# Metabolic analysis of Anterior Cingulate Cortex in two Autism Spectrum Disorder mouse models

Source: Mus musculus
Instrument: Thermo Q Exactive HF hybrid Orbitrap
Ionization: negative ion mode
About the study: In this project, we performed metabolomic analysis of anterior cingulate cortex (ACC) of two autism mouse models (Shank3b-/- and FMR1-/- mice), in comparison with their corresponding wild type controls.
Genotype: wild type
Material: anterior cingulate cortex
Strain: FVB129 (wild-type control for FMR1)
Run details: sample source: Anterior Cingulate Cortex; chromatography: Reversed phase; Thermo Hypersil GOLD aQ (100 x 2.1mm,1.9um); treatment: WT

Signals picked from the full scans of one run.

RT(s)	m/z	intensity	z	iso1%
822	396.0166	2.0e5	-	-
822	305.1959	1.9e5	-	-
822	419.0822	1.4e5	-	-
822	355.1955	1.3e5	-	-
822	319.1566	1.3e5	-	-
822	175.0632	1.1e5	-	-
822	379.1570	1.1e5	-	-
822	395.0847	1.0e5	-	-
822	208.0465	9.4e4	-	-
822	321.0853	8.0e4	-	-
822	493.2269	7.7e4	-	-
823	531.3043	3.7e5	-	-
823	180.8911	1.6e5	-	-
823	102.9324	8.1e4	-	-
823	395.1744	7.6e4	-	-
823	243.8507	7.0e4	-	-
823	384.1971	6.8e4	-	-
824	314.2427	1.7e5	-	-
824	386.1652	1.3e5	-	-
824	293.2129	3.7e5	-	-
824	115.9431	2.8e5	-	-
824	116.9517	1.4e5	-	-
824	341.2513	9.3e4	-	-
824	619.4442	9.0e4	-	-
825	285.2442	4.2e5	-	-
825	393.1787	3.3e5	-	-
825	278.2495	3.2e5	-	-
825	166.0409	1.3e5	-	-
825	271.9411	8.1e4	-	-
825	160.9729	8.0e4	-	-
826	455.3039	1.6e5	-	-
826	496.1117	1.0e5	-	-
826	396.1859	7.8e4	-	-
827	327.1644	2.6e5	-	-
827	313.1487	2.1e5	-	-
827	335.1908	1.6e5	-	-
827	317.1798	1.2e5	-	-
828	297.0478	1.4e5	-	-
828	299.0272	1.3e5	-	-
828	135.0456	7.0e4	-	-
829	283.2286	5.8e5	1	19
829	309.1749	3.2e5	-	-
829	315.2549	2.6e5	-	-
829	148.0283	2.5e5	-	-
829	291.1973	1.1e5	-	-
830	389.2013	1.2e5	-	-
830	321.2929	8.9e4	-	-
830	591.4137	1.9e5	-	-
831	429.2767	3.4e5	1	26
831	234.1505	3.2e5	-	-
831	381.0717	2.8e5	-	-
831	365.3434	1.5e5	-	-
831	445.2965	9.3e4	-	-
831	358.2969	8.5e4	-	-
832	287.2233	2.4e5	-	-
832	307.1953	2.2e5	-	-
832	309.2443	9.4e4	-	-
833	495.3814	1.2e5	-	-
833	246.9510	7.3e4	-	-
833	222.0107	7.0e4	-	-
834	317.2130	3.3e5	-	-
834	311.2597	2.6e5	-	-
834	305.1798	1.3e5	-	-
834	284.2238	1.1e5	-	-
834	161.0473	9.5e4	-	-
834	490.2485	7.1e4	-	-
835	163.0403	4.8e5	-	-
835	237.1866	3.1e5	-	-
835	319.2286	3.0e5	-	-
835	439.3436	1.2e5	-	-
835	439.2369	7.8e4	-	-
835	237.9711	7.5e4	-	-
835	207.9793	7.5e4	-	-
836	381.1772	1.5e5	-	-
836	381.2598	1.1e5	-	-
836	383.1394	1.1e5	-	-
836	306.9078	1.0e5	-	-
836	304.9109	9.6e4	-	-
836	267.0144	9.2e4	-	-
836	246.0631	8.7e4	-	-
837	536.2376	8.3e4	-	-
837	115.9276	8.0e4	-	-
838	471.3351	4.5e5	1	27
839	314.2338	3.7e5	-	-
839	149.0246	3.4e5	-	-
839	251.9863	9.2e4	-	-
839	240.0337	7.1e4	-	-
840	302.2921	8.8e4	-	-
840	1063.0257	8.1e4	-	-
840	341.1463	6.9e4	-	-
841	321.1753	3.2e5	-	-
841	238.0379	1.8e5	-	-
841	423.0959	9.0e4	-	-
842	281.2126	5.0e5	1	19
842	645.3280	4.2e5	-	-
842	383.1934	3.4e5	1	22
842	633.3696	2.4e5	-	-
842	365.1789	2.2e5	-	-
842	440.0412	2.1e5	-	-
842	465.1035	1.9e5	-	-
842	488.1302	1.8e5	-	-
842	487.1321	1.7e5	-	-
842	442.0373	1.3e5	-	-
842	327.2550	8.5e4	-	-
842	511.0206	8.3e4	-	-
842	279.1639	4.2e5	-	-
842	427.0892	2.4e5	-	-
842	619.4448	2.1e5	-	-
842	397.1697	2.0e5	-	-
842	1092.7323	1.3e5	1	79
842	433.2598	1.1e5	-	-
843	381.0858	4.2e5	-	-
843	535.3865	2.1e5	-	-
843	531.2620	9.5e4	-	-
843	827.5656	8.8e4	-	-
844	321.0925	1.4e5	-	-
844	116.9063	1.2e5	-	-
844	345.1384	1.0e5	-	-
844	285.9567	9.9e4	-	-
844	432.2626	7.5e4	-	-
845	313.2393	5.9e5	-	-
845	400.3075	5.2e5	1	21
845	263.2021	4.8e5	-	-
845	315.2549	4.5e5	-	-
845	591.4137	3.7e5	-	-
845	369.1381	3.3e5	-	-
845	225.2230	3.2e5	-	-
845	115.9229	3.1e5	-	-
845	361.1881	2.6e5	-	-
845	129.0215	1.3e5	-	-
845	857.5762	1.3e5	-	-
845	243.0317	7.5e4	-	-
845	257.2403	7.5e4	-	-
846	375.0947	2.6e5	-	-
846	507.1350	1.0e5	-	-
846	565.2321	1.0e5	-	-
846	161.0473	9.1e4	-	-
846	533.2556	8.0e4	-	-
846	395.1982	7.7e4	-	-
846	219.0386	7.2e4	-	-
847	322.2760	3.7e5	-	-
847	891.5977	3.5e5	1	39
847	305.1800	2.1e5	-	-
847	382.2961	2.1e5	-	-
847	310.2396	1.3e5	-	-
847	382.0851	1.1e5	-	-
847	323.2602	1.1e5	-	-
847	532.2329	1.0e5	-	-
848	384.3124	3.7e5	-	-
848	323.1978	2.4e5	-	-
848	430.3547	1.4e5	-	-
848	324.2917	1.3e5	-	-
848	153.0037	9.4e4	-	-
849	421.2263	4.1e5	-	-
849	409.2274	1.9e5	-	-
849	325.2752	1.7e5	-	-
849	371.3171	1.7e5	-	-
849	233.1553	8.3e4	-	-
849	309.2442	7.8e4	-	-
850	381.3496	5.0e5	-	-
850	321.2208	4.9e5	-	-
850	443.0663	1.9e5	1	36
850	826.5627	1.5e5	-	-
850	481.2078	1.0e5	-	-
850	321.1752	9.2e4	-	-
852	151.0202	2.7e5	-	-
852	381.1769	1.8e5	-	-
852	843.5882	1.4e5	-	-
852	439.2367	1.0e5	-	-
852	251.9864	8.5e4	-	-
852	1090.4814	7.4e4	-	-
853	541.1793	5.8e5	1	33
853	381.3428	5.0e5	-	-
853	367.2860	2.2e5	-	-
853	132.9430	7.7e4	-	-
854	419.1219	3.1e5	-	-
854	224.0279	2.2e5	-	-
854	165.0413	2.0e5	-	-
854	225.0258	1.5e5	-	-
854	321.1706	1.4e5	-	-
854	410.2484	1.2e5	-	-
854	331.2498	4.7e5	-	-
854	585.2053	3.3e5	1	33
854	1090.9828	1.2e5	-	-
854	338.2085	1.0e5	-	-
854	202.0389	9.1e4	-	-
855	299.2598	6.2e5	-	-
855	381.0768	5.3e5	-	-
855	856.5733	2.1e5	-	-
857	381.3559	4.2e5	-	-
857	381.1602	3.7e5	-	-
857	375.2754	2.4e5	-	-
857	740.5252	1.7e5	-	-
858	444.2438	5.7e5	-	-
858	445.2403	5.2e5	1	37
858	488.2508	4.6e5	-	-
858	395.1538	4.2e5	-	-
858	617.4281	3.7e5	-	-
858	441.1807	3.2e5	1	27
858	487.2544	2.7e5	-	-
858	377.2325	2.5e5	-	-
858	165.8378	2.1e5	-	-
858	163.8408	1.9e5	-	-
858	419.2447	1.8e5	-	-
858	421.2404	1.7e5	-	-
858	464.2510	1.3e5	-	-
858	359.1673	9.7e4	-	-
859	673.3593	5.5e5	1	36
859	705.4118	4.8e5	-	-
859	791.5666	4.3e5	-	-
859	647.3856	4.2e5	-	-
859	441.1057	4.1e5	-	-
859	489.2475	3.7e5	-	-
859	749.4385	3.3e5	-	-
859	501.1476	2.9e5	-	-
859	454.0565	2.9e5	-	-
859	725.3624	2.8e5	1	55
859	257.2129	2.7e5	-	-
859	531.2752	2.7e5	-	-
859	726.5466	2.3e5	1	57
859	379.1940	2.2e5	-	-
859	1106.7477	2.2e5	-	-
859	502.1460	2.1e5	-	-
859	456.0529	2.0e5	-	-
859	386.1515	1.9e5	-	-
859	106.2782	1.8e5	-	-
859	321.3017	1.0e5	-	-
860	619.3722	5.0e5	-	-
860	391.1105	3.7e5	-	-
860	850.4710	2.7e5	-	-
860	302.2917	2.3e5	-	-
860	479.1187	2.1e5	-	-
860	477.2175	1.2e5	-	-
860	840.5312	9.5e4	-	-
861	355.1956	3.4e5	-	-
861	459.1381	2.4e5	-	-
861	1090.9843	2.0e5	-	-
861	321.2926	1.5e5	-	-
861	223.0071	1.1e5	-	-
862	844.6099	3.4e5	-	-
862	371.1540	2.0e5	-	-
862	280.2368	9.5e4	-	-
862	266.0179	8.9e4	-	-
863	325.2183	4.7e5	-	-
863	563.4182	4.0e5	-	-
863	333.2267	3.7e5	-	-
863	293.2124	3.5e5	-	-
863	327.1275	3.3e5	-	-
863	864.5778	2.6e5	-	-
863	115.9251	2.4e5	-	-
863	403.1639	2.3e5	-	-
863	684.2104	1.9e5	-	-
863	1063.0250	1.8e5	2	84
863	628.3820	1.4e5	-	-
863	1062.0200	1.3e5	-	-
863	857.5757	1.0e5	-	-
864	685.2090	3.8e5	-	-
864	367.2166	3.0e5	-	-
864	590.2513	2.0e5	-	-
864	371.0670	1.9e5	-	-
865	431.1548	4.1e5	-	-
865	552.3317	3.1e5	-	-
865	445.1367	1.6e5	-	-
865	532.2583	1.5e5	-	-
865	382.3470	1.4e5	-	-
866	344.1423	4.2e5	-	-
866	445.1743	1.5e5	-	-
866	354.2445	5.8e5	-	-
866	606.2831	2.3e5	-	-
866	624.2058	2.1e5	-	-
866	131.0704	2.1e5	-	-
866	245.1947	1.7e5	-	-
866	420.2439	1.5e5	-	-
866	519.1569	1.4e5	-	-
867	552.2746	3.2e5	-	-
867	154.9479	3.1e5	-	-
867	305.2160	2.9e5	-	-
867	186.9740	2.5e5	-	-
867	481.1743	1.8e5	-	-
867	205.9431	1.2e5	-	-
867	165.0359	1.0e5	-	-
867	441.1793	9.3e4	-	-
868	436.1356	1.8e5	-	-
868	695.3148	1.8e5	-	-
868	1062.5229	1.5e5	-	-
868	260.9568	1.4e5	-	-
868	122.0253	1.0e5	-	-
868	252.9290	9.4e4	-	-
868	304.2371	8.9e4	-	-
869	115.8982	2.8e5	-	-
869	528.2743	1.9e5	-	-
869	1091.9861	1.4e5	-	-
869	321.1752	1.2e5	-	-
870	352.3230	2.2e5	-	-
870	115.9259	1.7e5	-	-
870	115.9159	1.3e5	-	-
870	395.0878	1.0e5	-	-
870	421.1522	8.9e4	-	-
870	335.0982	8.3e4	-	-
871	412.3443	5.8e5	-	-
871	409.2457	4.9e5	-	-
871	476.2798	2.9e5	-	-
871	868.6895	2.3e5	-	-
871	233.1553	1.4e5	-	-
871	1090.4806	1.3e5	-	-
872	589.4334	3.8e5	1	30
872	315.2351	2.8e5	-	-
872	397.1701	2.0e5	-	-
872	353.1435	2.0e5	-	-
872	379.2470	1.9e5	-	-
872	429.1803	1.7e5	-	-
872	244.2189	1.3e5	-	-
873	359.2424	4.0e5	-	-
873	341.2510	2.8e5	-	-
873	433.2371	1.9e5	-	-
873	358.2458	1.6e5	-	-
873	411.2042	1.5e5	-	-
873	472.2115	1.5e5	-	-
873	793.5793	1.3e5	-	-
873	474.1537	1.3e5	-	-
873	888.6246	1.2e5	-	-
874	285.2440	5.2e5	-	-
874	115.9231	3.5e5	-	-
874	608.3216	2.3e5	-	-
874	874.4726	1.7e5	-	-
874	535.1298	1.5e5	-	-
874	374.2403	1.4e5	-	-
874	419.2100	1.3e5	-	-
875	435.1338	6.2e5	-	-
875	661.4007	5.5e5	1	57
875	578.3475	4.5e5	-	-
875	455.1212	3.6e5	-	-
875	309.2445	3.4e5	-	-
875	381.2515	3.3e5	-	-
875	375.2366	2.7e5	-	-
875	468.0717	2.6e5	-	-
875	845.6123	2.1e5	-	-
875	481.2075	1.9e5	-	-
875	548.1486	1.8e5	-	-
875	536.2375	1.7e5	-	-
875	294.2443	1.6e5	-	-
875	470.0689	1.6e5	-	-
875	506.1384	1.5e5	-	-
875	736.2620	1.4e5	-	-
875	468.2300	1.1e5	-	-
876	701.3533	5.1e5	1	41
876	491.1220	3.4e5	-	-
876	464.1289	3.1e5	-	-
876	708.4099	2.5e5	-	-
876	505.1378	2.5e5	-	-
876	393.2088	2.3e5	-	-
876	134.9931	2.1e5	-	-
876	549.1457	2.1e5	-	-
876	321.1706	2.1e5	-	-
876	504.1411	1.8e5	-	-
876	525.2154	1.7e5	-	-
876	865.5806	1.7e5	-	-
876	508.1359	1.6e5	-	-
876	160.9398	1.1e5	-	-
876	133.9240	1.1e5	-	-
876	479.1417	5.2e5	1	36
876	239.0601	5.2e5	-	-
876	526.2945	4.1e5	-	-
876	509.1324	2.7e5	-	-
876	694.3952	2.6e5	-	-
876	307.1955	2.2e5	-	-
876	1063.5276	1.5e5	-	-
876	450.2205	1.3e5	-	-
877	479.2112	4.8e5	1	38
877	846.6237	3.1e5	1	54
877	115.9428	2.8e5	-	-
877	416.1850	1.9e5	-	-
877	493.2275	1.9e5	-	-
877	153.0037	1.5e5	-	-
878	324.1925	4.1e5	-	-
878	323.2596	2.7e5	-	-
878	480.3099	2.6e5	-	-
878	381.2603	2.4e5	-	-
878	1091.4857	2.0e5	-	-
878	565.2323	1.4e5	-	-
879	552.2951	4.9e5	-	-
879	404.2156	4.3e5	-	-
879	101.9341	3.5e5	-	-
879	792.5755	3.4e5	-	-
879	193.0157	3.1e5	-	-
879	457.2063	2.3e5	-	-
879	469.2261	2.3e5	-	-
879	382.0854	2.2e5	-	-
879	375.2015	2.1e5	-	-
879	128.9502	1.7e5	-	-
879	764.5241	1.6e5	-	-
880	435.2032	5.5e5	1	43
880	415.1823	5.3e5	-	-
880	403.1961	5.1e5	-	-
880	451.2546	5.0e5	-	-
880	509.2901	5.0e5	-	-
880	481.3338	4.6e5	-	-
880	819.5967	4.5e5	1	35
880	723.4686	4.3e5	-	-
880	483.2731	4.2e5	-	-
